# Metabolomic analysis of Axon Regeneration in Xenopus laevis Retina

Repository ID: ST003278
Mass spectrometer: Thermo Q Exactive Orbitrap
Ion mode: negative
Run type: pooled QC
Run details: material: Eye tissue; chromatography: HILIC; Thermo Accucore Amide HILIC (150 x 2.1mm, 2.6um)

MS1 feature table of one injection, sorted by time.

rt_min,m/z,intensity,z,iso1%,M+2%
3.13,224.8264,5.4e4,-,-,-
3.13,87.7139,5.0e4,-,-,-
3.13,131.0350,4.5e4,-,-,-
3.13,156.9956,4.3e4,-,-,-
3.13,312.9728,4.1e4,-,-,-
3.13,89.5350,3.7e4,-,-,-
3.13,89.4301,3.7e4,-,-,-
3.13,89.1963,3.5e4,-,-,-
3.13,89.3931,3.4e4,-,-,-
3.13,89.0828,3.4e4,-,-,-
3.13,294.1792,3.3e4,-,-,-
3.17,91.4904,9.6e4,-,-,-
3.17,152.9244,9.1e4,-,-,-
3.17,172.0796,8.7e4,-,-,-
3.17,87.7128,6.0e4,-,-,-
3.17,339.1998,4.9e4,-,-,-
3.17,258.9845,4.2e4,-,-,-
3.17,372.1298,4.1e4,-,-,-
3.17,89.4221,3.8e4,-,-,-
3.17,89.0927,3.5e4,-,-,-
3.17,89.3599,3.5e4,-,-,-
3.17,88.8116,3.5e4,-,-,-
3.17,89.2814,3.4e4,-,-,-
3.17,89.1716,3.2e4,-,-,-
3.17,89.1104,3.2e4,-,-,-
3.21,73.9693,8.5e4,-,-,-
3.21,876.5744,6.8e4,-,-,-
3.21,262.9759,6.1e4,-,-,-
3.21,91.4903,5.7e4,-,-,-
3.21,89.0058,3.8e4,-,-,-
3.21,193.0347,3.1e4,-,-,-
3.25,219.0902,1.1e5,-,-,-
3.25,137.0233,8.0e4,-,-,-
3.25,149.0445,6.2e4,-,-,-
3.25,509.2880,5.0e4,-,-,-
3.25,87.7113,5.0e4,-,-,-
3.25,172.0742,4.8e4,-,-,-
3.25,209.0036,4.5e4,-,-,-
3.25,88.7654,3.7e4,-,-,-
3.25,89.5399,3.5e4,-,-,-
3.25,139.0059,3.4e4,-,-,-
3.25,89.0975,3.2e4,-,-,-
3.30,848.5440,8.3e4,1,49,-
3.30,173.1075,7.5e4,-,-,-
3.30,157.0097,6.8e4,-,-,-
3.30,130.0498,6.3e4,-,-,-
3.30,236.9843,6.2e4,-,-,-
3.30,89.5796,3.6e4,-,-,-
3.30,268.1819,3.4e4,-,-,-
3.30,89.0385,3.4e4,-,-,-
3.30,81.9768,3.4e4,-,-,-
3.30,339.1810,2.9e4,-,-,-
3.34,203.7984,8.1e4,-,-,-
3.34,185.0214,8.0e4,-,-,-
3.34,344.9789,4.8e4,-,-,-
3.34,226.9960,3.8e4,-,-,-
3.34,877.5788,3.2e4,-,-,-
3.38,90.5178,8.8e4,-,-,-
3.38,802.5602,6.1e4,-,-,-
3.38,182.0217,5.3e4,-,-,-
3.38,187.0025,4.7e4,-,-,-
3.38,201.1157,2.9e4,-,-,-
3.42,234.9872,1.0e5,-,-,-
3.42,172.1105,7.3e4,-,-,-
3.42,91.7125,3.2e4,-,-,-
3.42,91.8274,3.0e4,-,-,-
3.42,510.7193,2.6e4,-,-,-
3.47,103.0024,6.2e4,-,-,-
3.47,219.8549,4.4e4,-,-,-
3.47,194.0663,4.4e4,-,-,-
3.47,879.1731,3.4e4,-,-,-
3.47,91.7566,3.1e4,-,-,-
3.51,173.0935,8.8e4,-,-,-
3.51,134.0461,7.8e4,-,-,-
3.51,94.9704,5.4e4,-,-,-
3.55,209.0562,9.6e4,-,-,-
3.55,101.0231,9.5e4,-,-,-
3.55,173.0811,6.3e4,-,-,-
3.55,87.7174,5.0e4,-,-,-
3.55,126.9039,5.0e4,-,-,-
3.55,123.9875,3.4e4,-,-,-
3.55,91.7139,3.1e4,-,-,-
3.55,91.7618,3.0e4,-,-,-
3.59,135.0036,1.1e5,-,-,-
3.59,206.0123,1.1e5,-,-,-
3.59,161.0711,1.0e5,-,-,-
3.59,138.9792,8.7e4,-,-,-
3.59,172.0265,8.4e4,-,-,-
3.59,90.9648,6.4e4,-,-,-
3.59,172.0958,5.7e4,-,-,-
3.59,170.0712,5.3e4,-,-,-
3.59,158.0713,5.3e4,-,-,-
3.59,91.0424,5.1e4,-,-,-
3.59,157.9666,4.3e4,-,-,-
3.59,142.0135,3.8e4,-,-,-
3.59,91.6409,3.3e4,-,-,-
3.64,139.8959,7.5e4,-,-,-
3.64,128.0341,7.0e4,-,-,-
3.64,293.0067,6.9e4,-,-,-
3.64,124.9538,6.1e4,-,-,-
3.64,152.9244,6.0e4,-,-,-
3.64,172.1108,5.9e4,-,-,-
3.64,298.9429,5.0e4,-,-,-
3.64,114.9885,4.9e4,-,-,-
3.64,179.9020,4.7e4,-,-,-
3.64,233.1121,3.7e4,-,-,-
3.64,91.7238,3.2e4,-,-,-
3.64,91.7704,3.1e4,-,-,-
3.64,91.7994,3.0e4,-,-,-
3.68,179.8617,8.0e4,-,-,-
3.68,160.0219,7.8e4,-,-,-
3.68,90.9149,7.1e4,-,-,-
3.68,126.0297,4.6e4,-,-,-
3.68,122.0235,3.8e4,-,-,-
3.68,91.6898,3.5e4,-,-,-
3.72,192.0506,1.0e5,-,-,-
3.72,166.8323,6.5e4,-,-,-
3.72,72.9918,5.1e4,-,-,-
3.72,149.0233,4.5e4,-,-,-
3.72,120.0191,3.4e4,-,-,-
3.72,172.9404,2.6e4,-,-,-
3.76,526.2940,7.9e4,1,43,-
3.80,94.9796,1.0e5,-,-,-
3.80,141.0546,3.5e4,-,-,-
3.80,89.0056,3.5e4,-,-,-
3.80,789.4260,3.3e4,-,-,-
3.80,89.2625,3.2e4,-,-,-
3.80,480.3096,3.0e4,-,-,-
3.85,311.9747,1.0e5,-,-,-
3.85,614.3469,7.3e4,-,-,-
3.85,87.7187,5.5e4,-,-,-
3.85,590.3462,5.0e4,-,-,-
3.85,450.2624,3.2e4,-,-,-
3.89,129.0181,8.4e4,-,-,-
3.89,68.1490,2.8e4,-,-,-
3.93,172.0934,6.7e4,-,-,-
3.93,147.0289,4.6e4,-,-,-
3.93,562.3150,3.5e4,-,-,-
3.93,452.2785,3.3e4,-,-,-
3.97,309.1013,8.2e4,-,-,-
3.97,115.0025,4.7e4,-,-,-
3.97,381.1600,3.8e4,-,-,-
4.02,171.8304,5.3e4,-,-,-
4.02,141.0182,3.4e4,-,-,-
4.02,69.0081,2.7e4,-,-,-
4.06,130.9825,9.1e4,-,-,-
4.06,133.0396,8.1e4,-,-,-
4.06,129.0294,5.7e4,-,-,-
4.06,313.0790,5.0e4,-,-,-
4.06,144.0291,4.8e4,-,-,-
4.10,127.0389,9.2e4,-,-,-
4.10,297.9589,8.4e4,-,-,-
4.10,119.9927,8.0e4,-,-,-
4.10,146.0448,5.1e4,-,-,-
4.10,162.0857,4.5e4,-,-,-
4.10,540.3209,3.9e4,-,-,-
4.10,162.0188,3.4e4,-,-,-
4.10,160.9818,2.6e4,-,-,-
4.14,143.0339,8.6e4,-,-,-
4.14,97.0282,7.8e4,-,-,-
4.14,115.0137,5.9e4,-,-,-
4.14,386.0747,5.3e4,-,-,-
4.14,162.9019,4.8e4,-,-,-
4.14,174.9910,3.6e4,-,-,-
4.14,148.0605,3.4e4,-,-,-
4.14,159.9934,3.1e4,-,-,-
4.19,119.0338,1.0e5,-,-,-
4.19,181.0359,9.7e4,-,-,-
4.19,159.8685,8.7e4,-,-,-
4.19,220.0998,5.4e4,-,-,-
4.19,139.0389,4.9e4,-,-,-
4.19,145.0132,4.9e4,-,-,-
4.19,91.6118,3.9e4,-,-,-
4.23,181.0805,6.7e4,-,-,-
4.23,112.9981,5.1e4,-,-,-
4.23,556.3173,4.7e4,-,-,-
4.23,171.0653,3.8e4,-,-,-
4.23,114.0183,3.6e4,-,-,-
4.23,91.7346,3.5e4,-,-,-
4.23,91.8182,3.4e4,-,-,-
4.23,258.9845,3.3e4,-,-,-
4.23,159.8591,3.0e4,-,-,-
4.27,293.1144,1.1e5,-,-,-
4.27,87.7154,5.8e4,-,-,-
4.27,181.8990,5.5e4,-,-,-
4.27,211.8303,4.9e4,-,-,-
4.27,147.0289,4.8e4,-,-,-
4.27,135.9118,4.3e4,-,-,-
4.31,131.0702,9.7e4,-,-,-
4.31,91.4901,7.8e4,-,-,-
4.31,103.0387,6.9e4,-,-,-
4.31,789.4135,5.5e4,-,-,-
4.31,159.9809,5.2e4,-,-,-
4.31,169.8731,5.0e4,-,-,-
4.31,126.9792,4.9e4,-,-,-
4.31,91.6812,3.4e4,-,-,-
4.31,172.0645,3.4e4,-,-,-
4.31,91.5625,3.4e4,-,-,-
4.36,177.8439,9.5e4,-,-,-
4.36,91.4912,9.4e4,-,-,-
4.36,127.0138,9.2e4,-,-,-
4.36,140.9169,8.5e4,-,-,-
4.36,87.7130,6.6e4,-,-,-
4.36,221.8419,5.9e4,-,-,-
4.36,91.5802,3.5e4,-,-,-
4.40,94.9892,9.6e4,-,-,-
4.40,164.8383,8.5e4,-,-,-
4.40,102.9555,8.2e4,-,-,-
4.40,182.9878,7.8e4,-,-,-
4.40,150.9459,7.5e4,-,-,-
4.40,260.8160,6.3e4,-,-,-
4.40,157.0497,5.6e4,-,-,-
4.40,126.0297,4.3e4,-,-,-
4.44,169.8343,6.9e4,-,-,-
4.44,94.9705,6.6e4,-,-,-
4.44,252.1085,5.5e4,-,-,-
4.44,195.8026,4.6e4,-,-,-
4.44,199.0969,4.0e4,-,-,-
4.44,91.6861,3.4e4,-,-,-
4.48,107.0223,6.8e4,-,-,-
4.48,130.9562,6.8e4,-,-,-
4.48,196.8421,6.4e4,-,-,-
4.48,209.0611,6.3e4,-,-,-
4.48,383.1571,4.8e4,-,-,-
4.48,570.2840,3.8e4,-,-,-
4.48,172.0270,3.6e4,-,-,-
4.48,197.7329,3.5e4,-,-,-
4.52,182.0217,8.2e4,-,-,-
4.52,176.8359,4.9e4,-,-,-
4.52,155.9101,4.7e4,-,-,-
4.52,789.4527,4.1e4,-,-,-
4.52,89.0068,4.1e4,-,-,-
4.52,171.1019,3.9e4,-,-,-
4.52,157.0861,2.8e4,-,-,-
4.57,173.9254,1.0e5,-,-,-
4.57,898.3362,9.0e4,-,-,-
4.57,179.8410,9.0e4,-,-,-
4.57,199.7994,8.1e4,-,-,-
4.57,165.8935,7.3e4,-,-,-
4.57,164.9264,7.0e4,-,-,-
4.57,220.8138,5.9e4,-,-,-
4.57,114.9328,5.8e4,-,-,-
4.57,860.8907,5.5e4,-,-,-
4.57,173.8281,4.5e4,-,-,-
4.57,91.8140,3.4e4,-,-,-
4.57,510.7194,3.3e4,-,-,-
4.57,88.7188,3.1e4,-,-,-
4.61,151.8731,1.1e5,-,-,-
4.61,124.9902,9.3e4,-,-,-
4.61,213.8792,8.1e4,-,-,-
4.61,195.8049,8.1e4,-,-,-
4.61,162.8351,7.9e4,-,-,-
4.61,83.0238,5.5e4,-,-,-
4.61,166.8356,5.0e4,-,-,-
4.65,162.8415,1.1e5,-,-,-
4.65,96.9589,9.2e4,-,-,-
4.65,789.4342,5.7e4,-,-,-
4.65,87.7186,4.2e4,-,-,-
4.69,265.8508,1.0e5,-,-,-
4.69,297.8690,9.9e4,-,-,-
4.69,245.9471,9.7e4,-,-,-
4.69,267.8479,7.8e4,-,-,-
4.69,87.7167,5.0e4,-,-,-
4.69,161.0445,2.5e4,-,-,-
4.74,159.8684,5.3e4,-,-,-
4.74,157.0097,4.2e4,-,-,-
4.74,144.8929,2.9e4,-,-,-
4.78,137.0445,2.9e4,-,-,-
4.86,437.6870,8.2e4,-,-,-
4.86,413.6499,5.5e4,-,-,-
4.86,411.6526,5.4e4,-,-,-
4.91,443.6781,1.0e5,-,-,-
4.91,197.8117,9.9e4,-,-,-
4.91,469.7121,9.3e4,-,-,-
4.91,467.7155,8.0e4,-,-,-
4.91,258.8188,6.9e4,-,-,-
4.91,471.7094,5.0e4,-,-,-
4.91,499.7228,4.9e4,-,-,-
4.91,219.8450,4.3e4,-,-,-
4.95,195.8150,9.5e4,-,-,-
4.95,256.8219,6.9e4,-,-,-
4.95,91.0893,3.2e4,-,-,-
4.95,221.8419,2.6e4,-,-,-
4.99,174.8387,7.6e4,-,-,-
4.99,150.8877,7.3e4,-,-,-
4.99,118.9257,4.4e4,-,-,-
4.99,164.8385,3.0e4,-,-,-
4.99,152.8856,2.1e4,-,-,-
5.03,163.8964,6.9e4,-,-,-
5.03,199.7997,6.2e4,-,-,-
5.03,180.8916,5.8e4,-,-,-
5.03,190.9206,5.8e4,-,-,-
5.03,114.9329,5.7e4,-,-,-
5.03,160.9171,5.5e4,-,-,-
5.03,145.9302,5.4e4,-,-,-
5.03,90.9330,4.5e4,-,-,-
5.03,160.0220,3.0e4,-,-,-
5.03,117.9351,2.9e4,-,-,-
5.03,130.9278,2.8e4,-,-,-
5.03,138.9199,2.3e4,-,-,-
5.03,182.8887,2.2e4,-,-,-
5.03,789.4381,2.0e4,-,-,-
5.03,82.9777,1.8e4,-,-,-
5.03,118.8984,1.8e4,-,-,-
5.08,244.0955,1.1e5,-,-,-
5.08,131.9145,1.0e5,-,-,-
5.08,92.9268,8.8e4,-,-,-
5.08,138.8890,8.3e4,-,-,-
5.08,195.8159,7.8e4,-,-,-
5.08,309.9872,7.7e4,-,-,-
5.08,94.9238,6.2e4,-,-,-
5.08,179.8411,6.1e4,-,-,-
5.08,197.8015,5.7e4,-,-,-
5.08,151.8731,5.5e4,-,-,-
5.08,172.8417,5.4e4,-,-,-
5.08,169.8343,5.2e4,-,-,-
5.08,158.9380,4.0e4,-,-,-
5.08,173.9253,3.7e4,-,-,-
5.08,171.8299,3.1e4,-,-,-
5.08,170.8627,3.0e4,-,-,-
5.08,152.8827,2.8e4,-,-,-
5.08,172.1113,1.9e4,-,-,-
5.12,156.8648,1.1e5,-,-,-
5.12,171.8313,1.0e5,-,-,-
5.12,208.9341,9.3e4,-,-,-
5.12,113.9250,8.2e4,-,-,-
5.12,156.0557,7.8e4,-,-,-
5.12,213.8793,7.6e4,-,-,-
5.12,318.0188,6.8e4,-,-,-
5.12,100.9323,6.5e4,-,-,-
5.12,118.9230,6.1e4,-,-,-
5.12,246.0927,5.9e4,-,-,-
5.12,133.9225,5.9e4,-,-,-
5.12,170.8324,5.8e4,-,-,-
5.12,104.9526,5.5e4,-,-,-
5.12,144.9763,5.0e4,-,-,-
5.12,91.4904,4.1e4,-,-,-
5.12,90.5179,3.9e4,-,-,-
5.12,142.9807,3.8e4,-,-,-
5.12,103.0388,3.5e4,-,-,-
5.12,87.7134,3.3e4,-,-,-
5.12,168.8354,3.2e4,-,-,-
5.12,127.0001,2.9e4,-,-,-
5.12,91.4916,2.4e4,-,-,-
5.12,172.0944,2.1e4,-,-,-
5.12,238.0928,2.0e4,-,-,-
5.12,220.0990,2.0e4,-,-,-
5.12,193.9261,1.7e4,-,-,-
5.12,325.1844,1.4e4,-,-,-
5.16,91.0949,6.1e4,-,-,-
5.16,114.9886,3.5e4,-,-,-
5.16,91.0304,2.9e4,-,-,-
5.16,510.7196,1.8e4,-,-,-
5.16,172.9404,1.7e4,-,-,-
5.20,130.0499,5.3e4,-,-,-
5.20,117.9179,4.6e4,-,-,-
5.20,87.7185,3.6e4,-,-,-
5.20,119.9926,2.6e4,-,-,-
5.25,110.8978,8.2e4,-,-,-
5.25,100.0027,4.5e4,-,-,-
5.25,202.8915,3.8e4,-,-,-
5.25,264.1354,2.9e4,-,-,-
5.25,256.0592,2.6e4,-,-,-
5.25,126.9792,2.4e4,-,-,-
5.25,202.0980,1.5e4,-,-,-
5.25,259.9631,1.3e4,-,-,-
5.25,344.9791,1.2e4,-,-,-
5.29,254.1244,6.0e4,-,-,-
5.29,196.9464,5.8e4,-,-,-
5.29,182.0218,5.8e4,-,-,-
5.29,135.9699,5.6e4,-,-,-
5.29,142.9742,5.6e4,-,-,-
5.29,120.9277,4.7e4,-,-,-
5.29,206.0124,3.9e4,-,-,-
5.29,136.1064,3.7e4,-,-,-
5.29,165.0214,2.6e4,-,-,-
5.29,214.9186,2.5e4,-,-,-
5.29,789.4253,2.0e4,-,-,-
5.29,184.0189,1.9e4,-,-,-
5.29,164.8990,1.8e4,-,-,-
5.29,287.1514,1.7e4,-,-,-
5.29,192.8626,1.6e4,-,-,-
5.29,224.0770,1.6e4,-,-,-
5.29,112.8948,1.4e4,-,-,-
5.29,345.1835,1.2e4,-,-,-
5.29,172.0647,1.2e4,-,-,-
5.33,282.0378,5.5e4,-,-,-
5.33,194.9237,4.0e4,-,-,-
5.38,179.9020,7.9e4,-,-,-
5.38,171.8703,7.3e4,-,-,-
5.38,162.8344,6.9e4,-,-,-
5.38,274.8900,6.4e4,-,-,-
5.38,189.8574,6.1e4,-,-,-
5.38,169.8732,5.9e4,-,-,-
5.38,132.8689,5.7e4,-,-,-
5.38,132.8695,5.6e4,-,-,-
5.38,194.9147,4.7e4,-,-,-
5.38,272.0090,4.0e4,-,-,-
5.38,258.9159,3.8e4,-,-,-
5.38,181.8992,3.4e4,-,-,-
